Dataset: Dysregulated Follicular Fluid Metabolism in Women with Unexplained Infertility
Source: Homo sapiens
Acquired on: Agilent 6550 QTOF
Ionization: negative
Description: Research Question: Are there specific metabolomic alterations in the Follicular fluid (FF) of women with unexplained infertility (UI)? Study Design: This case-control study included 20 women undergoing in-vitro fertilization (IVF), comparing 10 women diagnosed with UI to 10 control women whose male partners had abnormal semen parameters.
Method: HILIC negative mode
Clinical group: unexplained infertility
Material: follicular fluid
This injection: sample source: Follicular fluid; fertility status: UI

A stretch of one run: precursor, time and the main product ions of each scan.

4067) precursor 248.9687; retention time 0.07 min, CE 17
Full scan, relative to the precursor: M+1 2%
<peaks>
116.9150/10
116.9903/10
139.9772/14
143.0715/9
151.0343/25
171.1002/11
248.9685/1000
</peaks>

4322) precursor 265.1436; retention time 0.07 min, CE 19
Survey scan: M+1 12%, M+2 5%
<peaks>
123.9918/46
143.0163/18
164.9755/31
218.0030/21
265.1439/1000
</peaks>

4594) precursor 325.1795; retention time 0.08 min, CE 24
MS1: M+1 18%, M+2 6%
<peaks>
104.0247/33
119.0466/38
182.9737/38
183.0086/684
183.9920/42
184.0156/129
184.9940/35
238.0475/64
282.1396/50
325.1792/1000
</peaks>

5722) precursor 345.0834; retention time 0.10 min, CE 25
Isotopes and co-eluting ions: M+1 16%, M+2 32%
<peaks>
119.0143/974
120.0166/231
181.0055/183
248.9680/1000
253.0380/324
256.9794/285
257.9868/263
278.9850/219
307.9932/367
316.9764/243
</peaks>

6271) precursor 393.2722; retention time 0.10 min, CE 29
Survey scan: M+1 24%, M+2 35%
<peaks>
112.9842/278
165.0707/230
203.0116/319
212.0276/285
218.0701/350
281.0303/203
311.9875/220
333.9928/198
337.1991/388
339.1953/1000
</peaks>

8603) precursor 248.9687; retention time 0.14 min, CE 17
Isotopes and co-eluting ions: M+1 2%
<peaks>
120.1336/42
229.0070/5
248.9686/1000
</peaks>

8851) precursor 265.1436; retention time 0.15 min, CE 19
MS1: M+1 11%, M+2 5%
<peaks>
116.0399/48
131.0478/48
152.0333/63
156.9842/41
163.0351/44
195.0150/38
206.9953/56
222.1148/26
247.9907/31
265.1442/1000
</peaks>

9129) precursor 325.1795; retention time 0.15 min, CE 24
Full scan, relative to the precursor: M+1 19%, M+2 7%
<peaks>
119.0476/56
161.0350/30
183.0090/416
184.0126/135
197.0235/27
238.0469/35
254.0150/30
265.1431/29
266.1433/23
325.1790/1000
</peaks>

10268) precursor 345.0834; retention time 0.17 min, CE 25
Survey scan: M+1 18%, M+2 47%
<peaks>
119.0144/1000
219.0122/197
248.9310/125
248.9689/629
257.9311/127
273.7578/136
274.8704/131
281.0586/124
284.9597/162
328.9781/168
</peaks>

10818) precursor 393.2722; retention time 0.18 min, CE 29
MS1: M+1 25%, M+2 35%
<peaks>
111.0792/265
183.0011/282
202.0102/235
216.9762/321
248.9918/271
302.9874/355
332.9997/204
339.1538/325
339.1942/1000
376.9645/286
</peaks>

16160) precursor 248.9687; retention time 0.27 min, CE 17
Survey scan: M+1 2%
<peaks>
108.7098/11
134.6281/24
144.2108/32
248.9688/1000
</peaks>

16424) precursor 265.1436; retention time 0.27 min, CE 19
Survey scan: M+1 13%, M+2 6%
<peaks>
106.9960/25
140.9888/42
143.9841/55
147.0006/30
152.9919/34
175.0258/38
194.9814/56
195.0880/34
214.9884/37
265.1438/1000
</peaks>

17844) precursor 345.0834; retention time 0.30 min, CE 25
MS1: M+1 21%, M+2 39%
<peaks>
119.0134/1000
120.0497/241
133.0159/115
182.9538/111
217.1017/94
242.0661/92
245.0934/356
248.9692/679
253.9980/91
274.8775/191
</peaks>

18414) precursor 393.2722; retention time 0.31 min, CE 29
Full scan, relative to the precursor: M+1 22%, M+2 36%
<peaks>
119.0138/196
142.9901/149
153.0263/190
162.9913/174
171.9713/145
183.0058/138
193.9806/154
334.9853/314
339.1931/1000
372.9822/155
</peaks>

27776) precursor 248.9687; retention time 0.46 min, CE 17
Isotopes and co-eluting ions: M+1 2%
<peaks>
113.8451/8
165.9835/17
182.9775/7
234.0458/8
248.9688/1000
</peaks>

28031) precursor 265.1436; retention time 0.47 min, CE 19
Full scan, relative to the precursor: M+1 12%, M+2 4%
<peaks>
101.0235/101
119.0100/82
150.8845/60
153.0048/93
174.9942/69
181.9857/71
192.9843/83
207.0684/53
223.0342/55
265.1430/1000
</peaks>

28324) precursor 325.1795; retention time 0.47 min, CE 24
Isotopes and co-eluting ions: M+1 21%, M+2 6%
<peaks>
119.0485/49
170.0007/88
176.9936/24
183.0089/464
184.0134/120
198.0325/45
238.0468/63
239.0693/31
279.9683/35
325.1803/1000
</peaks>

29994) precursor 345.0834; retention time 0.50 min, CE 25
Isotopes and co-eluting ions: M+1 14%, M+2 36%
<peaks>
102.9977/306
119.0151/542
120.0192/256
125.0927/214
172.9829/270
186.9506/210
247.1030/190
248.9679/1000
266.0002/224
274.8762/249
</peaks>

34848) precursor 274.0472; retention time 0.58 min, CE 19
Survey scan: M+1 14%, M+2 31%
<peaks>
119.0139/159
125.8954/279
165.9922/201
170.0265/233
202.0498/1000
207.9929/225
217.0116/223
235.9870/151
236.9983/302
254.9422/192
</peaks>

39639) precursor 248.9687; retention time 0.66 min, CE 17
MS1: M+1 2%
<peaks>
140.9890/21
248.9688/1000
</peaks>

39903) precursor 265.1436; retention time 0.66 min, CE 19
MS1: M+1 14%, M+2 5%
<peaks>
115.9729/72
132.8849/35
133.0053/27
137.0269/44
157.0085/20
163.0580/40
224.9937/26
226.9673/34
245.9769/29
265.1428/1000
</peaks>

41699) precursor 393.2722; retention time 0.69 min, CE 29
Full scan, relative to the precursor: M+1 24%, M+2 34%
<peaks>
100.0354/349
111.0420/230
132.9983/281
173.9924/252
174.9979/319
290.9813/503
294.9926/234
311.1622/295
339.1462/419
339.1934/1000
</peaks>

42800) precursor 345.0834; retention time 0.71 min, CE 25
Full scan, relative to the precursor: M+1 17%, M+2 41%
<peaks>
108.9895/213
119.0154/1000
120.0166/180
162.0282/141
172.9738/174
245.0917/326
248.9685/566
264.9868/199
271.1826/163
274.8761/142
</peaks>

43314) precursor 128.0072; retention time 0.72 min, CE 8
<peaks>
111.0417/1000
128.0059/917
</peaks>

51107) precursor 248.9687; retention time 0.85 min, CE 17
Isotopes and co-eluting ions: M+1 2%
<peaks>
112.9804/9
121.0051/15
233.0016/16
248.9694/1000
</peaks>

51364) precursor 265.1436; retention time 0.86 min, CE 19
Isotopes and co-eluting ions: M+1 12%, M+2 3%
<peaks>
103.0330/78
111.0035/93
183.0811/56
197.0134/39
199.9867/42
207.0820/32
224.0783/68
232.9602/59
245.0113/43
265.1434/1000
</peaks>

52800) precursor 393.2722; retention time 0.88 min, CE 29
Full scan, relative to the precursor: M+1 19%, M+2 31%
<peaks>
110.0595/194
141.0192/231
174.0325/281
184.1056/203
224.1247/205
229.0283/222
239.0155/285
296.9902/203
309.1725/212
339.1940/1000
</peaks>

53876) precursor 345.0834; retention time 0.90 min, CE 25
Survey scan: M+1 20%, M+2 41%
<peaks>
118.9952/546
119.0116/404
120.0150/200
170.9861/260
246.9938/282
248.9684/1000
260.9935/339
291.0948/417
307.0087/231
310.1507/178
</peaks>

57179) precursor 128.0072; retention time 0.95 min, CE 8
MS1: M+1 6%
<peaks>
101.0690/145
128.0061/1000
</peaks>

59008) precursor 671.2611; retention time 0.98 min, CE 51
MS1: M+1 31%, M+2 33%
<peaks>
287.0031/921
325.9712/715
349.9948/528
351.9695/1000
355.9521/763
361.9749/496
414.8914/873
424.9849/921
439.0026/682
561.9330/634
</peaks>

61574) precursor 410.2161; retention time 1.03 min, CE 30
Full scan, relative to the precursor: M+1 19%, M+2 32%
<peaks>
108.9899/382
149.0939/283
185.0794/374
246.9972/315
253.0002/266
294.9741/393
296.9875/370
330.9754/273
374.2394/1000
375.2366/273
</peaks>

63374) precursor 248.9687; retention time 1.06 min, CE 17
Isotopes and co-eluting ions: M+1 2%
<peaks>
115.0475/20
116.1444/7
136.9828/13
186.9506/12
205.1154/6
235.1086/23
248.9681/1000
</peaks>

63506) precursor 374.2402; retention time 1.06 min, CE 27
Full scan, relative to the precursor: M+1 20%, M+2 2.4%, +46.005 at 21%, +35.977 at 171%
<peaks>
165.1054/17
232.1060/21
233.1053/24
248.9893/18
289.1722/38
290.1784/44
291.1644/14
291.1855/20
316.1586/21
374.2389/1000
</peaks>

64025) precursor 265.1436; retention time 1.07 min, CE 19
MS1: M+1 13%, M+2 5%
<peaks>
133.0053/52
137.0350/36
140.9865/31
183.0011/32
183.0427/27
216.9798/36
238.9880/30
247.0101/28
247.0320/26
265.1442/1000
</peaks>

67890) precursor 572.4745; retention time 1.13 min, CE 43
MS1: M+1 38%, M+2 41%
<peaks>
119.0138/537
123.9916/509
163.9841/408
167.0670/1000
171.1315/581
194.9675/470
211.0473/560
294.9979/492
367.9755/448
519.2489/544
</peaks>

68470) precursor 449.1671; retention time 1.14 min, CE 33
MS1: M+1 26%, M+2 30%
<peaks>
117.8698/857
137.0353/691
151.1098/1000
231.0029/710
258.9608/658
260.9876/711
334.8277/769
384.0110/771
392.9933/674
430.9655/667
</peaks>

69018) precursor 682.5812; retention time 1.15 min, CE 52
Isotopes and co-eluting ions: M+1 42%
<peaks>
184.9815/1000
196.9992/498
249.0558/480
279.2589/502
302.9811/433
325.1866/442
349.9993/435
453.9732/541
463.0021/452
506.9846/443
</peaks>

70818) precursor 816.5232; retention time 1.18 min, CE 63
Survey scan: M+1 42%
<peaks>
168.0403/169
224.0645/123
255.2288/1000
256.2309/168
279.2281/759
280.2304/95
281.2442/206
283.2613/103
303.2286/427
305.2439/298
</peaks>

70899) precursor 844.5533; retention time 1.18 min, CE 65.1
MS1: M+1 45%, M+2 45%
<peaks>
152.9919/47
168.0397/156
224.0650/156
255.2282/44
281.2453/84
283.2599/1000
284.2633/116
303.2294/404
304.2300/99
305.2436/251
</peaks>

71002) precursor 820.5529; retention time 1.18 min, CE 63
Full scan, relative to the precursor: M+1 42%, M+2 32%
<peaks>
168.0395/46
224.0657/61
255.2294/42
256.2329/36
279.2294/1000
280.2329/198
281.2440/266
283.2603/374
284.2627/81
305.2442/62
</peaks>

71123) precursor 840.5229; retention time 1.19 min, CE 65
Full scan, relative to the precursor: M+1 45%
<peaks>
168.0403/150
224.0644/148
255.2292/1000
256.2330/234
279.2302/93
281.2438/232
283.2352/85
283.2591/250
303.2282/391
329.2438/104
</peaks>

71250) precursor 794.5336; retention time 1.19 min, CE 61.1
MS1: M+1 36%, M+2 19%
<peaks>
168.0398/119
224.0656/89
255.2290/797
256.2320/172
279.2291/695
280.2320/270
281.2444/1000
282.2477/146
283.2594/58
305.2458/47
</peaks>

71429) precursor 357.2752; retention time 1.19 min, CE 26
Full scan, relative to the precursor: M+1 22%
<peaks>
127.0738/347
141.0881/373
196.1447/249
208.9852/214
211.1649/214
219.9821/170
260.2457/217
262.0092/214
270.9818/235
357.2722/1000
</peaks>

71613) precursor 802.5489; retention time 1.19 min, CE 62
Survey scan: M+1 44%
<peaks>
168.0394/88
224.0660/34
255.2285/483
256.2315/78
279.2285/1000
280.2319/184
281.2430/366
282.2482/63
303.2290/82
305.2435/31
</peaks>

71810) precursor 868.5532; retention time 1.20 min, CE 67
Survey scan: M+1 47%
<peaks>
168.0401/133
224.0610/111
281.2404/109
283.2589/1000
284.2645/262
285.2523/67
285.2661/68
307.2596/73
327.2297/142
329.2411/92
</peaks>

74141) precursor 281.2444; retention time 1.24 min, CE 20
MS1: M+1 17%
<peaks>
125.0991/26
130.0027/20
130.9912/32
239.9904/34
266.0066/32
281.2437/1000
</peaks>

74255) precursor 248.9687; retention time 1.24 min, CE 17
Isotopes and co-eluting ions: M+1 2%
<peaks>
135.9976/26
154.9881/22
221.0116/13
229.9777/5
231.0117/11
248.9685/1000
</peaks>

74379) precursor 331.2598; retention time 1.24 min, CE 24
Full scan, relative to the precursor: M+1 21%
<peaks>
109.0633/491
113.0544/258
143.0053/298
163.1435/368
209.0019/210
215.1746/213
233.2205/286
300.0341/189
314.2358/291
331.2588/1000
</peaks>

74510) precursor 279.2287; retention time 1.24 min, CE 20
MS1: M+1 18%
<peaks>
127.0737/20
167.0171/22
173.0003/30
202.0266/33
210.9793/20
230.9819/19
233.0238/21
244.2109/20
261.2139/20
279.2285/1000
</peaks>

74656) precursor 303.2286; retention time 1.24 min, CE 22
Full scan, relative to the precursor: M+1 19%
<peaks>
124.1199/225
140.9925/120
159.1519/219
218.9812/203
237.0270/139
263.9661/123
266.9789/106
271.0388/256
284.9854/157
303.2271/1000
</peaks>

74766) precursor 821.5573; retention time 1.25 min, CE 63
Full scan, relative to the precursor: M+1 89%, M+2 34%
<peaks>
168.0404/146
224.0649/67
255.2292/43
279.2287/1000
280.2318/304
281.2434/338
282.2485/72
283.2593/477
284.2635/163
285.2668/50
</peaks>

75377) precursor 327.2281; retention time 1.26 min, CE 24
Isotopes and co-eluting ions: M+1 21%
<peaks>
107.0849/908
128.9923/675
135.1121/1000
137.0567/903
149.1275/651
168.1113/626
177.1630/615
231.2092/848
281.2397/904
327.2247/864
</peaks>

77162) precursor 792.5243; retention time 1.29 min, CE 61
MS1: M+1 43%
<peaks>
168.0394/168
224.0618/27
255.2288/738
256.2316/111
279.2290/1000
280.2316/225
281.2445/372
282.2485/31
</peaks>

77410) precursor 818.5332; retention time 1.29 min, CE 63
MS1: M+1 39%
<peaks>
168.0401/452
224.0636/57
255.2280/149
279.2291/1000
280.2318/172
281.2432/131
283.2603/331
305.2432/141
306.2465/44
307.2584/42
</peaks>

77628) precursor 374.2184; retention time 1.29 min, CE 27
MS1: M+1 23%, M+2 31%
<peaks>
104.0344/424
119.0103/492
208.9691/463
232.1071/1000
269.0593/517
276.0032/557
289.1780/440
307.0081/447
329.1167/400
336.9706/421
</peaks>

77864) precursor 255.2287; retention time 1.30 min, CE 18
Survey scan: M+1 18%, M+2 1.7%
<peaks>
128.1060/56
135.0092/57
152.9911/71
168.9856/68
175.0407/176
199.9375/53
228.0438/54
228.9867/47
238.9829/51
255.2280/1000
</peaks>

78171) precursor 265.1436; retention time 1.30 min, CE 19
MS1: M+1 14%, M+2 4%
<peaks>
105.0538/64
110.9833/58
111.0058/93
140.9937/76
207.0844/139
216.9847/66
228.0012/82
235.0767/68
250.9880/55
265.1432/1000
</peaks>

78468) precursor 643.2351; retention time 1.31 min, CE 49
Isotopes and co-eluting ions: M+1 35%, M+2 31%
<peaks>
106.9924/635
107.0098/508
115.0700/558
219.8085/527
252.0929/482
340.0456/470
457.9822/543
518.4636/706
535.4606/1000
593.2319/642
</peaks>

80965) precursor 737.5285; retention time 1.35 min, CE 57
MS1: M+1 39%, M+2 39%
<peaks>
168.0397/1000
169.0428/45
687.5355/26
</peaks>

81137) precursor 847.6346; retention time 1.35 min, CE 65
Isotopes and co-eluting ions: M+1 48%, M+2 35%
<peaks>
168.0403/1000
169.0423/45
283.2607/23
305.2422/28
307.2581/23
797.6412/22
</peaks>
